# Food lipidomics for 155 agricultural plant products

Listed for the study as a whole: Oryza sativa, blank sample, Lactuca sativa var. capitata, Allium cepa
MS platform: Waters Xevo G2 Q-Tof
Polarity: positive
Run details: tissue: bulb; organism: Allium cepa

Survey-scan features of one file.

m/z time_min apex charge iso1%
199.169 2.85 2.8e2 - -
139.042 2.85 4.8e2 - -
173.130 2.85 4.5e2 - -
193.158 2.86 8.8e2 - -
444.396 2.86 2.8e2 - -
420.348 2.86 4.3e2 - -
394.333 2.86 4.3e2 - -
600.409 2.87 3.0e2 - -
391.280 2.88 9.1e2 - -
421.353 2.88 5.0e2 - -
688.492 2.89 9.0e2 - -
601.415 2.89 4.3e2 - -
144.982 2.89 3.7e2 - -
171.146 2.90 4.7e2 - -
341.298 2.90 3.4e2 - -
438.360 2.91 8.1e2 - -
279.165 2.91 3.1e2 - -
710.477 2.92 5.8e2 - -
219.175 2.93 2.9e2 - -
171.154 2.93 6.1e2 - -
311.310 2.93 5.9e2 - -
439.365 2.93 3.9e2 - -
573.484 2.93 3.6e2 - -
690.505 2.94 5.1e2 - -
341.312 2.94 4.1e2 - -
149.026 2.94 6.8e2 - -
188.961 2.95 8.2e2 - -
147.939 2.95 3.0e2 - -
381.301 2.96 5.1e2 - -
279.157 2.96 4.5e2 - -
716.509 2.96 3.3e2 - -
396.346 2.96 3.1e2 - -
241.202 2.97 3.8e2 - -
426.391 2.97 3.6e2 - -
139.045 2.97 2.9e2 - -
167.031 2.97 3.5e2 - -
144.985 2.98 3.1e2 - -
438.348 2.99 8.6e2 - -
280.155 2.99 6.3e2 - -
710.475 2.99 4.9e2 - -
816.569 2.99 2.9e2 - -
420.348 2.99 8.7e2 - -
714.507 3.00 4.0e2 - -
438.359 3.00 7.8e2 - -
756.560 3.00 3.6e2 - -
688.473 3.00 8.7e2 - -
472.342 3.00 2.9e2 - -
149.934 3.01 9.5e2 - -
422.359 3.01 5.0e2 - -
310.315 3.01 9.1e2 - -
713.488 3.01 3.4e2 - -
191.073 3.01 3.1e2 - -
328.320 3.02 3.4e2 - -
199.173 3.02 2.8e2 - -
118.088 3.03 4.4e2 - -
439.361 3.03 3.3e2 - -
170.123 3.04 3.1e2 - -
188.959 3.05 9.6e2 - -
464.370 3.05 5.7e2 - -
438.357 3.06 6.7e2 - -
688.491 3.07 8.5e2 1 52
168.038 3.07 5.3e2 - -
422.328 3.07 4.3e2 - -
421.348 3.08 3.2e2 - -
436.341 3.09 5.1e2 - -
171.145 3.09 4.9e2 - -
396.347 3.09 4.6e2 - -
690.495 3.10 4.4e2 - -
814.551 3.10 4.0e2 - -
129.103 3.10 3.0e2 - -
280.166 3.11 9.5e2 - -
429.243 3.11 9.2e2 - -
450.353 3.11 8.5e2 - -
449.345 3.11 7.2e2 - -
191.071 3.11 7.1e2 - -
480.407 3.11 3.2e2 - -
803.543 3.12 7.2e2 - -
798.574 3.12 4.6e2 - -
671.463 3.13 3.5e2 - -
171.151 3.14 3.2e2 - -
372.329 3.14 2.8e2 - -
814.566 3.16 4.9e2 1 48
710.477 3.17 4.1e2 1 49
449.340 3.17 3.7e2 - -
129.057 3.18 3.7e2 - -
756.569 3.18 3.1e2 - -
394.323 3.18 5.6e2 - -
423.361 3.18 3.6e2 - -
372.322 3.19 8.8e2 - -
798.560 3.19 4.0e2 - -
420.333 3.19 3.7e2 - -
171.142 3.19 3.4e2 - -
413.266 3.20 9.3e2 - -
422.376 3.20 5.3e2 - -
689.472 3.20 3.0e2 - -
710.464 3.20 5.3e2 - -
396.383 3.20 3.8e2 - -
372.313 3.21 3.6e2 - -
778.535 3.21 3.4e2 - -
784.565 3.21 3.2e2 - -
691.477 3.21 3.2e2 - -
150.031 3.24 3.9e2 - -
714.499 3.24 3.9e2 - -
581.457 3.24 6.9e2 1 28
566.380 3.24 4.4e2 - -
480.403 3.24 4.1e2 - -
438.348 3.24 2.9e2 - -
690.497 3.24 6.2e2 - -
312.322 3.24 4.7e2 - -
601.391 3.24 3.2e2 - -
394.333 3.25 8.1e2 - -
429.373 3.25 6.4e2 - -
170.134 3.25 6.4e2 - -
371.323 3.25 5.3e2 - -
241.197 3.25 4.9e2 - -
472.342 3.25 3.3e2 - -
573.479 3.25 2.9e2 - -
688.491 3.26 8.5e2 - -
413.269 3.26 5.2e2 - -
758.579 3.27 6.7e2 - -
209.082 3.27 4.5e2 - -
438.355 3.27 4.3e2 - -
757.543 3.27 3.0e2 - -
118.088 3.27 4.2e2 - -
400.412 3.27 3.2e2 - -
149.933 3.28 7.7e2 - -
1092.122 3.28 6.7e2 - -
171.152 3.28 3.4e2 - -
1092.275 3.29 4.0e2 - -
774.563 3.29 5.3e2 - -
1092.103 3.30 6.2e2 - -
1092.444 3.30 6.1e2 - -
394.344 3.30 4.1e2 - -
480.402 3.30 3.9e2 - -
689.482 3.30 3.1e2 - -
790.548 3.30 3.5e2 - -
1310.745 3.30 3.2e2 - -
710.469 3.31 6.0e2 - -
756.554 3.32 7.5e2 - -
171.146 3.32 3.0e2 - -
677.690 3.33 6.0e2 - -
369.384 3.33 4.3e2 - -
816.567 3.33 3.3e2 - -
169.089 3.33 2.9e2 - -
303.299 3.34 3.7e2 - -
421.355 3.36 7.1e2 - -
800.577 3.36 6.3e2 - -
712.499 3.36 5.3e2 - -
798.563 3.37 8.2e2 - -
714.512 3.37 3.3e2 - -
714.519 3.39 3.7e2 - -
780.535 3.39 3.0e2 - -
773.538 3.41 3.8e2 - -
573.472 3.41 2.8e2 - -
1089.448 3.43 9.0e2 - -
321.322 3.43 5.6e2 - -
1090.114 3.43 5.0e2 - -
799.549 3.43 4.7e2 - -
339.285 3.43 3.8e2 - -
710.476 3.44 8.0e2 - -
690.487 3.44 7.4e2 - -
693.458 3.44 3.8e2 - -
1090.276 3.44 3.6e2 - -
1310.971 3.44 3.2e2 - -
1089.780 3.45 8.1e2 - -
686.522 3.45 4.1e2 - -
1089.298 3.45 2.8e2 - -
170.129 3.45 9.6e2 - -
488.395 3.45 3.8e2 - -
371.317 3.45 3.7e2 - -
712.492 3.46 5.7e2 - -
1056.672 3.46 3.8e2 1 69
188.955 3.47 7.8e2 - -
327.260 3.47 2.8e2 - -
552.424 3.47 9.4e2 - -
149.933 3.48 9.7e2 - -
1090.116 3.48 4.0e2 - -
188.963 3.48 7.7e2 - -
689.494 3.48 7.1e2 - -
757.566 3.48 3.6e2 - -
421.346 3.48 3.0e2 - -
144.983 3.48 3.0e2 - -
714.499 3.48 3.9e2 - -
425.379 3.48 3.8e2 - -
399.352 3.49 4.1e2 - -
441.292 3.49 2.8e2 - -
741.519 3.51 9.1e2 1 36
693.455 3.51 3.3e2 - -
975.548 3.51 2.9e2 - -
413.264 3.51 2.8e2 - -
171.148 3.51 5.5e2 - -
557.498 3.51 4.6e2 - -
393.273 3.51 4.3e2 - -
851.539 3.52 7.9e2 - -
765.535 3.52 6.7e2 - -
851.552 3.53 9.2e2 - -
855.487 3.53 9.0e2 - -
420.324 3.53 3.4e2 - -
774.564 3.53 3.3e2 - -
574.497 3.54 9.3e2 - -
